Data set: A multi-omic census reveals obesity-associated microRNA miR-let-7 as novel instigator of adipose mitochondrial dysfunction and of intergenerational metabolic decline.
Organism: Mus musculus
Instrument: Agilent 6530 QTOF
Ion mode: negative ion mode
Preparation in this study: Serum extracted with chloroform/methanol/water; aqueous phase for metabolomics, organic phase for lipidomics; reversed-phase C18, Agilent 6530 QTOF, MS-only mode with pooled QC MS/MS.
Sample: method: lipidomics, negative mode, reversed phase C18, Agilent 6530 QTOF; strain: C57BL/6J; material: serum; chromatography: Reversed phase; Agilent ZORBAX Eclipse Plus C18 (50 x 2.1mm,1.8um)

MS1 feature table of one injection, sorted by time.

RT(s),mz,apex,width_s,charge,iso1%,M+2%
279,456.996,1.3e3,3,-,-,-
280,776.581,2.1e3,6,-,-,-
280,520.908,1.2e3,19,-,-,-
280,481.386,1.7e3,7,1,38,-
280,1021.525,1.3e3,6,1,70,-
280,798.538,1.2e3,8,-,-,-
280,849.549,1.1e3,13,-,-,-
281,1148.530,1.6e3,8,-,-,-
281,991.553,1.3e3,8,-,-,-
281,454.116,2.1e3,14,-,-,-
281,1066.527,2.0e3,8,1,43,-
282,830.557,3.0e3,8,1,52,-
282,806.593,1.7e3,6,1,49,-
282,269.243,1.5e3,5,-,-,-
282,997.561,1.5e3,6,-,-,-
282,983.526,1.4e3,7,-,-,-
282,337.221,1.2e3,3,-,-,-
282,403.124,1.2e3,10,-,-,-
282,558.457,1.1e3,12,-,-,-
282,1043.537,3.0e3,7,1,68,23
282,967.882,1.1e3,6,-,-,-
283,777.553,2.1e3,9,1,48,-
283,718.557,1.3e3,4,-,-,-
283,890.567,1.8e3,6,-,-,-
283,367.354,1.2e3,11,-,-,-
283,395.239,1.1e3,4,-,-,-
283,1229.529,1.1e3,6,1,77,-
283,972.557,1.1e3,15,-,-,-
284,804.580,3.0e3,7,1,62,-
284,764.541,2.8e3,3,1,46,-
284,1147.525,2.5e3,8,-,-,-
284,288.016,1.4e3,3,-,-,-
284,1213.563,1.6e3,8,1,59,-
284,254.218,1.6e3,22,-,-,-
285,325.308,2.6e3,15,-,-,-
285,225.000,2.9e3,11,-,-,-
285,874.545,1.5e3,10,-,-,-
285,423.145,1.4e3,7,-,-,-
285,560.470,1.3e3,12,-,-,-
285,285.178,1.2e3,9,-,-,-
285,397.338,1.1e3,6,-,-,-
285,417.320,1.1e3,33,-,-,-
285,121.030,1.8e3,30,-,-,-
285,714.835,1.1e3,5,-,-,-
286,856.571,1.8e3,5,-,-,-
286,979.568,1.2e3,6,-,-,-
286,280.233,1.1e3,26,-,-,-
286,220.999,1.2e3,3,-,-,-
287,796.553,2.7e3,6,1,53,-
287,659.510,2.0e3,10,1,62,-
287,945.562,1.1e3,8,-,-,-
287,655.524,1.7e3,7,1,46,-
287,215.035,1.6e3,7,-,-,-
287,446.371,1.2e3,4,-,-,-
287,187.020,1.1e3,8,-,-,-
287,800.541,1.1e3,20,-,-,-
288,559.468,3.0e3,12,-,-,-
288,292.199,1.9e3,7,-,-,-
288,321.210,1.4e3,9,-,-,-
288,1478.874,1.3e3,4,1,66,-
288,354.206,1.1e3,4,-,-,-
288,449.149,3.1e3,6,-,-,-
288,430.154,2.8e3,19,-,-,-
288,225.004,2.7e3,10,-,-,-
288,266.148,2.1e3,7,-,-,-
288,483.138,2.1e3,6,-,-,-
288,378.098,2.1e3,7,-,-,-
288,210.037,1.7e3,6,-,-,-
288,792.532,1.6e3,6,1,74,40
288,105.016,1.6e3,7,-,-,-
288,485.279,1.5e3,6,-,-,-
288,115.029,1.4e3,4,-,-,-
288,363.138,1.2e3,8,-,-,-
288,481.166,1.2e3,6,-,-,-
288,737.520,1.2e3,3,-,-,-
288,297.243,1.2e3,6,-,-,-
288,349.130,1.1e3,5,-,-,-
288,137.032,1.1e3,4,-,-,-
289,325.181,2.9e3,7,-,-,-
289,347.146,2.8e3,7,-,-,-
289,373.201,2.6e3,7,1,30,-
289,118.968,2.3e3,6,-,-,-
289,381.230,2.1e3,8,-,-,-
289,128.032,1.9e3,8,-,-,-
289,376.175,1.9e3,7,-,-,-
289,447.033,1.8e3,8,-,-,-
289,401.233,1.7e3,6,-,-,-
289,358.998,1.7e3,9,-,-,-
289,130.942,1.6e3,8,-,-,-
289,365.259,1.6e3,6,-,-,-
289,220.081,1.5e3,6,-,-,-
289,202.069,1.5e3,2,-,-,-
289,283.105,1.5e3,10,-,-,-
289,361.129,1.4e3,6,-,-,-
289,837.552,1.4e3,6,-,-,-
289,485.272,1.4e3,7,-,-,-
289,280.981,1.3e3,3,-,-,-
289,137.029,1.2e3,15,-,-,-
289,367.001,1.2e3,3,-,-,-
289,533.375,1.2e3,4,-,-,-
